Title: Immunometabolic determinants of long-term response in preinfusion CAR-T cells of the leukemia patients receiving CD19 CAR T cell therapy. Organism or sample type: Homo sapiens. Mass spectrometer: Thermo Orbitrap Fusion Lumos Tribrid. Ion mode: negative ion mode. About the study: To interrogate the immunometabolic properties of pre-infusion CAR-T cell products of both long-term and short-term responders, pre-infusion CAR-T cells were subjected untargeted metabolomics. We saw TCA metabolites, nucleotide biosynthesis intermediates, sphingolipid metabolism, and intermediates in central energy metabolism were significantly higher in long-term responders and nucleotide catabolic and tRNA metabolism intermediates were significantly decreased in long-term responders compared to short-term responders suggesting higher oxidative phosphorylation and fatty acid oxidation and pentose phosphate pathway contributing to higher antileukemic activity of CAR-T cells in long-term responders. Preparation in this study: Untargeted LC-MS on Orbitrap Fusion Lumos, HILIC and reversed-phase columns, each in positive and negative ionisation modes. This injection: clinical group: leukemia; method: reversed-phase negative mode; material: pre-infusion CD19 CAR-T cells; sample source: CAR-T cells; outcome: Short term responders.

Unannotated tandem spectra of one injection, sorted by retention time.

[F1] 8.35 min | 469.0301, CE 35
Mz = [112.985, 216.989, 264.989, 266.986, 276.989, 278.986, 283.000, 284.995, 290.986, 292.983, 300.990, 302.986, 305.001, 316.982, 318.980, 320.996, 322.993, 325.008, 328.984, 340.983, 341.002, 342.980, 345.014, 348.990, 352.983, 360.989, 368.977, 368.997, 380.977, 388.983, 389.004, 408.990, 428.974, 448.986, 449.024, 469.027]
RelativeIntensity = [10, 11, 71, 14, 11, 18, 10, 81, 14, 11, 24, 28, 100, 14, 12, 16, 10, 62, 21, 28, 11, 14, 33, 28, 10, 10, 39, 22, 15, 38, 16, 22, 10, 15, 10, 18]

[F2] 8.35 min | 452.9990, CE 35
Mz = [112.985, 228.989, 240.989, 256.984, 264.989, 266.985, 268.983, 276.989, 278.985, 288.989, 292.984, 296.995, 304.983, 306.980, 308.996, 312.990, 316.982, 324.989, 326.986, 328.982, 329.002, 332.996, 344.977, 344.996, 348.988, 352.983, 353.003, 364.982, 372.990, 392.977, 392.997, 412.983, 413.006, 432.986, 433.011, 452.995]
RelativeIntensity = [65, 45, 48, 48, 46, 48, 40, 55, 68, 49, 34, 44, 54, 93, 42, 35, 38, 66, 69, 87, 36, 62, 38, 38, 46, 86, 49, 39, 69, 100, 37, 63, 33, 38, 34, 64]

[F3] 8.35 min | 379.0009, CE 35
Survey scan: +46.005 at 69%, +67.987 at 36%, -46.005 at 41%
Mz = [112.985, 140.996, 183.012, 202.992, 210.999, 216.989, 222.998, 228.989, 230.986, 240.989, 250.992, 252.988, 254.988, 255.004, 266.985, 268.983, 270.998, 272.995, 274.994, 278.987, 279.005, 288.989, 290.985, 292.984, 298.993, 299.012, 310.992, 311.168, 318.980, 319.000, 338.986, 339.006, 358.971, 358.993, 359.013, 378.999]
RelativeIntensity = [7, 7, 8, 14, 7, 7, 9, 8, 6, 12, 16, 23, 8, 10, 9, 20, 10, 11, 7, 24, 8, 11, 92, 9, 32, 13, 17, 79, 100, 26, 81, 18, 6, 62, 11, 93]

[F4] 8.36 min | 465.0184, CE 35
Mz = [96.960, 146.923, 240.989, 241.008, 252.989, 261.014, 266.986, 268.983, 272.995, 276.989, 280.983, 281.020, 288.989, 290.985, 296.996, 300.990, 308.996, 318.980, 320.996, 324.990, 336.989, 338.986, 340.982, 341.002, 344.996, 356.977, 361.008, 364.983, 365.003, 376.982, 384.970, 384.990, 404.977, 424.984, 445.011, 465.016]
RelativeIntensity = [15, 16, 18, 18, 55, 32, 21, 25, 42, 23, 51, 25, 28, 47, 22, 100, 18, 44, 76, 34, 21, 31, 28, 50, 20, 26, 31, 31, 23, 20, 20, 29, 27, 28, 21, 28]

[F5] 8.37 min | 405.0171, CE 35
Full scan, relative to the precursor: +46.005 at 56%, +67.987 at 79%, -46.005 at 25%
Mz = [116.995, 204.989, 216.989, 228.989, 231.004, 240.989, 248.996, 252.989, 254.986, 257.002, 260.995, 266.985, 276.988, 278.985, 281.001, 284.996, 290.985, 296.995, 298.992, 300.989, 301.008, 304.984, 305.003, 314.986, 316.983, 317.002, 321.013, 324.990, 325.009, 344.977, 344.996, 364.982, 365.003, 384.989, 385.009, 405.015]
RelativeIntensity = [11, 9, 9, 9, 9, 94, 9, 9, 18, 9, 100, 13, 26, 36, 97, 11, 11, 26, 11, 11, 31, 21, 11, 9, 33, 17, 11, 65, 9, 41, 38, 42, 26, 19, 17, 23]

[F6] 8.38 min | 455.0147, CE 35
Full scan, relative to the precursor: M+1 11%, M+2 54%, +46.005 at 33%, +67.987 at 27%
Mz = [216.989, 240.989, 260.994, 264.989, 266.986, 268.984, 278.986, 283.000, 286.993, 288.989, 290.986, 302.985, 304.984, 306.980, 306.999, 308.995, 310.992, 318.981, 326.986, 328.983, 330.999, 334.975, 334.994, 346.992, 351.005, 354.980, 355.001, 366.979, 367.000, 374.987, 375.007, 394.993, 414.976, 415.000, 435.006, 455.012]
RelativeIntensity = [7, 18, 6, 9, 11, 9, 8, 7, 10, 9, 100, 9, 7, 12, 14, 7, 52, 7, 31, 23, 38, 8, 16, 15, 18, 33, 13, 8, 7, 43, 7, 28, 8, 23, 18, 20]

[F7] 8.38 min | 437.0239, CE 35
Mz = [152.996, 216.989, 240.989, 252.989, 264.989, 266.986, 268.984, 272.995, 278.986, 280.984, 288.989, 290.985, 293.001, 302.985, 306.980, 308.996, 310.992, 313.008, 316.984, 328.983, 329.002, 330.980, 332.977, 333.014, 336.990, 340.982, 348.989, 356.977, 356.997, 376.983, 377.003, 396.989, 397.012, 416.995, 417.018, 437.023]
RelativeIntensity = [10, 7, 13, 56, 8, 18, 9, 100, 7, 8, 25, 42, 69, 8, 9, 18, 10, 47, 19, 22, 10, 8, 9, 12, 37, 7, 9, 47, 28, 33, 22, 33, 12, 13, 12, 15]

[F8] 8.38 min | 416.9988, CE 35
Mz = [216.988, 228.989, 232.983, 240.989, 244.983, 248.996, 252.989, 260.995, 266.986, 268.984, 269.002, 270.999, 272.995, 288.989, 290.986, 293.001, 296.978, 296.996, 306.980, 308.995, 310.992, 313.008, 316.984, 317.003, 326.987, 328.983, 336.990, 337.010, 348.990, 356.977, 356.997, 376.983, 377.003, 396.989, 397.011, 416.995]
RelativeIntensity = [19, 18, 14, 31, 13, 21, 36, 13, 27, 21, 15, 16, 60, 37, 83, 36, 17, 15, 25, 31, 17, 28, 34, 19, 15, 49, 56, 15, 13, 100, 43, 63, 29, 54, 24, 35]

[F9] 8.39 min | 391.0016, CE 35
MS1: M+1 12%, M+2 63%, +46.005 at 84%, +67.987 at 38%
Mz = [92.996, 116.995, 214.992, 216.989, 234.999, 242.987, 244.983, 254.986, 255.004, 256.983, 262.993, 264.989, 266.985, 270.999, 282.982, 282.998, 284.995, 286.992, 290.987, 291.004, 300.989, 302.986, 303.005, 304.983, 306.999, 310.994, 311.012, 322.992, 330.981, 331.000, 331.018, 342.999, 350.987, 351.007, 370.993, 390.999]
RelativeIntensity = [4, 4, 5, 22, 5, 5, 6, 12, 4, 4, 8, 12, 100, 5, 4, 10, 5, 44, 12, 6, 4, 33, 5, 18, 16, 13, 4, 10, 38, 9, 4, 5, 37, 11, 25, 28]

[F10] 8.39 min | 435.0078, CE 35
Mz = [146.987, 152.995, 170.987, 216.988, 238.992, 240.989, 250.993, 258.998, 266.986, 268.983, 270.999, 278.985, 286.992, 288.989, 290.985, 291.005, 306.980, 306.999, 308.996, 310.992, 314.986, 315.005, 326.986, 328.982, 330.998, 334.974, 334.993, 346.992, 354.980, 355.000, 374.986, 394.970, 394.992, 414.978, 415.000, 435.004]
RelativeIntensity = [13, 22, 19, 16, 14, 24, 21, 19, 26, 29, 14, 31, 23, 29, 100, 16, 33, 23, 15, 42, 28, 22, 53, 54, 32, 23, 36, 30, 58, 26, 76, 17, 52, 21, 24, 38]

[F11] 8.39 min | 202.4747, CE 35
Mz = [52.022, 61.988, 68.996, 80.053, 99.925, 108.990, 116.928, 116.995, 117.928, 154.992, 162.999, 182.987]
RelativeIntensity = [5, 7, 6, 6, 21, 6, 100, 89, 20, 26, 6, 50]

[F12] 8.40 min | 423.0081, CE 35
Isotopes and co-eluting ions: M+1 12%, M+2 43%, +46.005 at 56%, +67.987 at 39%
Mz = [92.996, 116.996, 228.989, 248.995, 254.987, 256.983, 266.986, 268.983, 274.993, 276.989, 278.985, 286.993, 294.980, 295.000, 296.995, 298.992, 302.987, 303.004, 312.990, 314.986, 315.005, 316.983, 317.002, 318.998, 322.994, 323.012, 334.992, 339.005, 342.980, 343.000, 362.987, 363.005, 382.973, 382.993, 402.999, 423.005]
RelativeIntensity = [5, 6, 10, 11, 5, 8, 13, 5, 10, 8, 100, 6, 6, 6, 7, 63, 9, 5, 5, 27, 6, 15, 5, 30, 8, 6, 11, 6, 32, 8, 34, 5, 7, 24, 21, 24]

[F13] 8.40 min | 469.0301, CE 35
Mz = [264.989, 266.986, 272.995, 276.989, 278.985, 284.995, 300.989, 302.986, 303.005, 305.001, 312.990, 314.986, 316.983, 318.981, 320.995, 322.993, 325.008, 328.984, 340.983, 342.980, 344.977, 345.014, 348.990, 360.989, 364.982, 368.977, 368.997, 380.976, 388.983, 389.004, 408.989, 409.012, 428.975, 428.997, 449.003, 469.033]
RelativeIntensity = [60, 19, 12, 11, 18, 97, 18, 30, 10, 100, 14, 11, 12, 11, 22, 19, 70, 16, 37, 12, 16, 35, 34, 15, 11, 37, 28, 14, 32, 19, 19, 15, 11, 12, 13, 11]

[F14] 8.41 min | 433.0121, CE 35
Mz = [202.992, 228.989, 240.989, 244.983, 249.014, 256.984, 260.995, 264.989, 266.985, 268.983, 269.020, 276.989, 278.985, 284.995, 288.989, 292.984, 304.983, 306.980, 308.996, 312.990, 324.989, 326.986, 328.982, 329.002, 332.996, 344.996, 348.989, 352.983, 353.003, 364.982, 372.990, 373.009, 392.977, 392.998, 412.983, 433.012]
RelativeIntensity = [23, 23, 71, 22, 23, 31, 31, 44, 23, 78, 24, 26, 37, 27, 100, 34, 21, 69, 80, 44, 48, 31, 36, 48, 56, 28, 21, 66, 30, 21, 41, 30, 48, 25, 43, 33]

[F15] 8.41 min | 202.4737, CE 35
Mz = [68.910, 69.989, 86.954, 99.925, 116.928, 116.995, 117.928, 121.164, 132.990, 154.992, 160.180, 182.987]
RelativeIntensity = [5, 7, 8, 13, 100, 93, 21, 6, 9, 27, 5, 55]

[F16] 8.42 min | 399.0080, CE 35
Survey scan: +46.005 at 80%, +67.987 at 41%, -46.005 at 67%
Mz = [104.929, 148.918, 194.924, 210.998, 216.988, 222.998, 226.993, 228.989, 234.999, 240.989, 244.983, 250.992, 252.989, 255.004, 266.985, 268.983, 270.998, 272.995, 274.993, 278.987, 290.985, 291.004, 294.980, 298.993, 310.992, 314.986, 318.980, 319.000, 330.980, 338.986, 339.006, 358.992, 359.013, 378.979, 378.999, 399.006]
RelativeIntensity = [25, 27, 17, 15, 17, 15, 13, 22, 17, 15, 14, 16, 30, 22, 27, 19, 29, 21, 16, 16, 93, 19, 29, 28, 27, 20, 97, 31, 16, 100, 39, 73, 20, 20, 43, 26]

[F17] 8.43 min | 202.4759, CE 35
Mz = [59.014, 90.892, 96.083, 99.926, 110.842, 116.928, 116.995, 117.928, 119.011, 132.990, 135.005, 154.992, 155.011, 182.987, 183.006]
RelativeIntensity = [6, 6, 6, 15, 6, 100, 77, 19, 5, 6, 6, 22, 6, 39, 6]

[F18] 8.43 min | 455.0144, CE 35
Mz = [112.985, 216.990, 240.989, 258.999, 266.986, 268.984, 278.985, 279.004, 286.993, 288.989, 290.986, 298.994, 302.985, 304.983, 306.980, 307.000, 308.996, 310.992, 314.988, 326.986, 328.983, 330.998, 334.975, 346.992, 351.005, 354.981, 355.001, 366.980, 367.001, 374.987, 394.972, 394.993, 414.976, 414.999, 435.006, 455.011]
RelativeIntensity = [7, 7, 19, 9, 11, 11, 10, 7, 14, 9, 100, 8, 10, 8, 12, 11, 9, 73, 8, 34, 38, 48, 8, 21, 18, 33, 10, 10, 7, 47, 13, 29, 9, 25, 25, 34]

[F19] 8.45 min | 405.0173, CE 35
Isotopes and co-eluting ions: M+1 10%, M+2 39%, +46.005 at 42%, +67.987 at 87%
Mz = [116.995, 154.992, 204.989, 216.989, 228.989, 238.992, 240.989, 248.995, 254.986, 256.984, 260.994, 266.986, 268.984, 276.989, 278.985, 281.001, 284.996, 290.985, 296.995, 298.992, 301.007, 304.984, 305.003, 316.983, 317.001, 318.981, 321.014, 324.990, 325.009, 344.977, 344.996, 364.982, 365.002, 384.989, 385.009, 405.016]
RelativeIntensity = [8, 9, 12, 9, 14, 11, 86, 9, 12, 8, 92, 13, 9, 29, 35, 100, 9, 8, 28, 13, 35, 33, 10, 28, 10, 11, 10, 54, 10, 48, 33, 40, 31, 26, 17, 19]

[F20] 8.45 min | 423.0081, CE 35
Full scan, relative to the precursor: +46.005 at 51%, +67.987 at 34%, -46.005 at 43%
Mz = [92.995, 174.863, 228.989, 234.999, 246.999, 248.995, 256.984, 266.986, 274.993, 276.989, 278.985, 282.999, 292.984, 294.980, 294.999, 296.996, 298.992, 302.987, 303.006, 314.986, 315.006, 316.983, 318.998, 322.994, 323.012, 334.992, 339.005, 342.980, 343.000, 362.987, 363.007, 382.973, 382.993, 383.014, 402.999, 423.006]
RelativeIntensity = [5, 7, 9, 5, 6, 10, 8, 17, 8, 10, 100, 5, 6, 6, 7, 6, 72, 9, 5, 26, 6, 18, 33, 10, 6, 11, 8, 36, 11, 33, 8, 7, 21, 5, 23, 22]

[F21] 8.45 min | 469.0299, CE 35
Mz = [112.985, 228.989, 264.989, 266.986, 272.995, 278.985, 280.984, 284.995, 290.986, 292.983, 300.989, 302.985, 305.001, 314.986, 316.982, 320.995, 322.992, 324.989, 325.008, 328.984, 340.983, 341.002, 342.980, 344.976, 345.014, 348.990, 352.983, 364.982, 368.976, 368.997, 380.977, 388.982, 389.003, 408.989, 448.985, 469.028]
RelativeIntensity = [13, 11, 61, 20, 14, 20, 11, 100, 11, 14, 31, 33, 91, 13, 15, 24, 22, 10, 54, 19, 37, 10, 18, 11, 35, 34, 10, 16, 40, 34, 15, 37, 24, 27, 19, 12]

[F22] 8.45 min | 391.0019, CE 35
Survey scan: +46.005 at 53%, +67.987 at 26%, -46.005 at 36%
Mz = [116.995, 178.992, 214.993, 216.989, 240.989, 242.986, 244.984, 246.999, 254.986, 262.993, 264.989, 266.986, 270.998, 282.982, 282.999, 284.995, 286.992, 290.987, 291.005, 300.990, 302.986, 303.005, 304.983, 305.001, 306.981, 306.998, 310.974, 310.994, 322.992, 330.981, 331.000, 350.987, 351.007, 370.973, 370.993, 391.000]
RelativeIntensity = [4, 4, 5, 20, 4, 6, 6, 6, 10, 9, 13, 100, 5, 5, 9, 7, 52, 12, 8, 4, 31, 6, 30, 4, 4, 17, 5, 17, 13, 36, 16, 44, 12, 14, 28, 33]

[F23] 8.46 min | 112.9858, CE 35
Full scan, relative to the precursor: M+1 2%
Mz = [68.995, 112.985]
RelativeIntensity = [100, 3]

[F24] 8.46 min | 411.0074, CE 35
Mz = [99.925, 206.897, 234.998, 246.999, 254.986, 256.983, 262.992, 264.988, 266.987, 278.986, 282.999, 284.995, 286.993, 290.987, 300.990, 302.985, 303.005, 304.982, 305.002, 306.980, 310.993, 322.992, 324.989, 326.987, 330.980, 331.000, 342.979, 342.999, 350.986, 351.006, 370.973, 370.992, 371.013, 390.976, 390.999, 411.006]
RelativeIntensity = [12, 11, 10, 10, 31, 11, 15, 28, 17, 10, 19, 11, 10, 19, 10, 71, 12, 74, 9, 20, 24, 26, 13, 10, 81, 25, 9, 13, 100, 17, 12, 60, 12, 10, 52, 38]

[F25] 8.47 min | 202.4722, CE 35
Mz = [66.999, 82.965, 99.925, 116.928, 116.995, 117.928, 154.992, 182.987, 184.060]
RelativeIntensity = [6, 6, 16, 100, 77, 11, 25, 44, 6]

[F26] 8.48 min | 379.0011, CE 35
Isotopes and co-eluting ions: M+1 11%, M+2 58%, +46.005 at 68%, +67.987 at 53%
Mz = [68.995, 130.992, 183.012, 204.989, 230.987, 231.005, 240.989, 244.984, 250.993, 252.989, 254.988, 255.005, 258.999, 268.984, 270.998, 272.995, 274.994, 278.987, 279.005, 288.989, 290.985, 292.983, 294.981, 298.994, 299.011, 310.993, 311.168, 318.981, 319.000, 319.018, 330.998, 338.986, 339.006, 358.993, 359.013, 378.999]
RelativeIntensity = [6, 6, 10, 5, 7, 6, 12, 5, 15, 25, 6, 7, 6, 9, 17, 10, 7, 15, 12, 10, 79, 14, 9, 22, 8, 12, 81, 100, 21, 6, 8, 77, 19, 62, 10, 67]

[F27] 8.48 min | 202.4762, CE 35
Mz = [99.925, 116.928, 116.995, 117.928, 154.992, 165.214, 182.987, 187.828, 194.840]
RelativeIntensity = [8, 100, 83, 16, 23, 6, 46, 7, 6]

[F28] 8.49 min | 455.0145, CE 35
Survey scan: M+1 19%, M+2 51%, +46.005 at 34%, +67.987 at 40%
Mz = [240.989, 260.995, 266.986, 268.984, 278.985, 286.993, 288.989, 290.985, 302.986, 304.984, 306.980, 307.000, 308.997, 310.992, 324.989, 326.986, 328.983, 329.003, 330.998, 334.976, 334.994, 346.992, 351.004, 354.980, 355.001, 366.979, 367.000, 374.987, 375.003, 394.972, 394.993, 414.980, 415.002, 434.984, 435.008, 455.013]
RelativeIntensity = [11, 6, 11, 7, 12, 7, 11, 100, 8, 7, 11, 12, 7, 55, 7, 36, 33, 7, 40, 7, 7, 18, 14, 33, 11, 10, 8, 33, 6, 13, 27, 21, 14, 10, 10, 23]

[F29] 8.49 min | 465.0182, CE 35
Mz = [96.960, 146.923, 192.928, 234.998, 252.989, 261.014, 266.986, 272.995, 280.983, 281.020, 288.990, 290.985, 300.990, 308.996, 316.984, 318.980, 320.996, 324.990, 325.010, 336.990, 338.986, 340.982, 341.002, 344.996, 356.977, 356.996, 358.992, 361.009, 364.983, 365.002, 376.982, 384.989, 385.010, 404.977, 424.982, 444.990]
RelativeIntensity = [25, 20, 18, 16, 54, 25, 16, 33, 56, 22, 29, 51, 100, 20, 22, 34, 70, 30, 16, 24, 29, 33, 50, 30, 17, 22, 17, 26, 40, 23, 27, 30, 23, 30, 17, 24]

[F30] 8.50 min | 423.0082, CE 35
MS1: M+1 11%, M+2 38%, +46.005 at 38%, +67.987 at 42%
Mz = [228.989, 248.995, 256.983, 266.985, 268.983, 274.993, 276.989, 278.985, 290.986, 292.985, 294.980, 294.998, 295.016, 296.995, 298.991, 302.987, 303.005, 312.990, 314.985, 315.006, 316.982, 318.998, 322.993, 323.011, 334.992, 339.004, 342.980, 343.000, 354.978, 362.986, 363.006, 382.973, 382.992, 402.976, 402.999, 423.005]
RelativeIntensity = [8, 12, 4, 15, 5, 7, 8, 100, 4, 4, 5, 7, 4, 6, 68, 4, 4, 5, 18, 5, 21, 32, 9, 4, 7, 8, 36, 7, 4, 34, 4, 9, 17, 8, 16, 21]

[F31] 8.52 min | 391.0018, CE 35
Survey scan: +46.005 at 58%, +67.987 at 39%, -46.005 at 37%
Mz = [116.995, 204.988, 214.992, 216.989, 234.999, 242.986, 244.984, 254.986, 262.993, 264.989, 266.985, 270.999, 272.995, 282.982, 282.999, 284.995, 286.992, 290.987, 291.005, 302.986, 303.005, 304.982, 306.998, 310.975, 310.993, 311.011, 322.992, 324.989, 330.981, 331.000, 350.987, 351.007, 370.973, 370.993, 371.014, 391.000]
RelativeIntensity = [4, 4, 4, 18, 4, 6, 4, 12, 8, 11, 100, 3, 4, 3, 7, 5, 45, 12, 5, 25, 5, 33, 10, 4, 8, 4, 10, 5, 32, 13, 35, 8, 8, 25, 4, 28]

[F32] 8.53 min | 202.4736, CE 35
Mz = [60.942, 68.996, 94.979, 99.005, 99.925, 116.928, 116.995, 117.928, 154.992, 182.987, 183.006]
RelativeIntensity = [5, 7, 6, 7, 17, 100, 88, 14, 29, 53, 10]

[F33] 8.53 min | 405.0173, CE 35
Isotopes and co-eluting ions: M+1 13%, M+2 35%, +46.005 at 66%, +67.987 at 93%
Mz = [204.989, 218.986, 228.989, 238.993, 240.989, 248.995, 254.985, 260.995, 264.990, 266.985, 268.984, 276.989, 278.985, 281.001, 290.985, 296.978, 296.995, 298.992, 300.990, 301.007, 304.984, 305.003, 316.982, 317.002, 321.015, 324.990, 336.989, 344.977, 344.996, 345.017, 364.982, 365.003, 365.024, 384.988, 385.009, 405.017]
RelativeIntensity = [8, 7, 11, 10, 77, 7, 28, 81, 8, 12, 10, 32, 31, 100, 10, 7, 26, 11, 8, 35, 25, 13, 22, 13, 10, 60, 11, 44, 38, 9, 43, 31, 7, 27, 23, 16]

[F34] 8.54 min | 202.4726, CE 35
Mz = [53.005, 99.925, 100.933, 102.850, 109.931, 116.928, 116.995, 117.928, 119.011, 139.110, 154.992, 166.811, 182.987, 186.941]
RelativeIntensity = [4, 15, 5, 5, 6, 100, 60, 15, 6, 4, 26, 5, 37, 5]

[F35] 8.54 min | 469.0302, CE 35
Mz = [112.985, 228.989, 248.995, 255.005, 264.989, 266.986, 278.986, 280.984, 282.999, 284.995, 296.995, 300.990, 302.985, 305.001, 314.985, 316.983, 320.996, 325.008, 328.984, 340.983, 342.979, 343.000, 344.977, 345.014, 348.990, 360.990, 364.982, 368.977, 368.996, 388.983, 389.004, 408.988, 409.012, 428.974, 428.996, 469.028]
RelativeIntensity = [10, 12, 10, 11, 61, 14, 15, 10, 12, 82, 10, 13, 26, 100, 12, 15, 18, 66, 13, 29, 12, 10, 16, 27, 26, 11, 12, 35, 27, 34, 18, 25, 13, 10, 13, 11]

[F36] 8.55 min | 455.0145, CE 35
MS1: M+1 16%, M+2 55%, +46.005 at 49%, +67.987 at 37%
Mz = [112.985, 240.989, 258.999, 266.986, 268.984, 278.986, 279.003, 282.999, 286.993, 288.989, 290.985, 302.986, 304.983, 306.999, 308.996, 310.992, 314.988, 326.986, 328.982, 329.003, 330.998, 334.974, 334.994, 346.992, 348.989, 351.005, 354.980, 355.000, 374.986, 375.007, 394.971, 394.993, 414.977, 415.000, 435.006, 455.012]
RelativeIntensity = [5, 10, 6, 9, 9, 8, 5, 5, 8, 11, 100, 6, 6, 8, 7, 55, 5, 28, 31, 7, 40, 5, 9, 16, 7, 18, 24, 7, 37, 7, 12, 27, 13, 23, 19, 18]

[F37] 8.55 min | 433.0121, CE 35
Mz = [228.988, 240.988, 249.013, 256.984, 260.995, 264.988, 266.985, 268.983, 269.019, 276.989, 278.985, 281.001, 284.995, 288.989, 292.983, 302.985, 304.983, 305.001, 306.980, 308.996, 312.989, 324.989, 328.982, 329.002, 332.995, 344.976, 348.988, 352.983, 353.003, 364.982, 372.989, 373.009, 392.977, 392.997, 412.983, 433.015]
RelativeIntensity = [20, 71, 20, 23, 22, 27, 24, 91, 20, 31, 24, 19, 22, 100, 25, 19, 30, 20, 41, 86, 40, 28, 34, 43, 64, 21, 20, 75, 38, 20, 49, 32, 38, 35, 30, 19]

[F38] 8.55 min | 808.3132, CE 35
Mz = [100.073, 101.023, 112.985, 116.928, 214.098, 255.232, 266.284, 281.249, 387.308, 560.174, 718.114]
RelativeIntensity = [30, 33, 38, 39, 54, 100, 52, 78, 63, 67, 63]

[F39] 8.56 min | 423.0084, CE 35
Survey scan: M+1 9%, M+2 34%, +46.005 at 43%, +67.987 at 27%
Mz = [204.989, 228.989, 246.998, 248.995, 254.987, 266.986, 268.984, 274.993, 276.989, 278.985, 286.993, 292.985, 294.980, 294.999, 296.996, 298.992, 302.987, 314.986, 315.006, 316.983, 317.002, 318.998, 322.994, 323.012, 334.992, 336.989, 339.005, 342.981, 343.000, 354.999, 362.987, 363.007, 382.973, 382.993, 402.999, 423.007]
RelativeIntensity = [4, 8, 4, 8, 4, 15, 5, 8, 7, 100, 4, 4, 5, 6, 8, 73, 7, 26, 7, 21, 6, 35, 9, 4, 9, 4, 9, 30, 9, 5, 30, 7, 9, 20, 21, 19]

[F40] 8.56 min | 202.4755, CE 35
Mz = [55.042, 99.925, 116.928, 116.995, 117.928, 154.992, 182.987]
RelativeIntensity = [5, 16, 100, 69, 11, 27, 42]
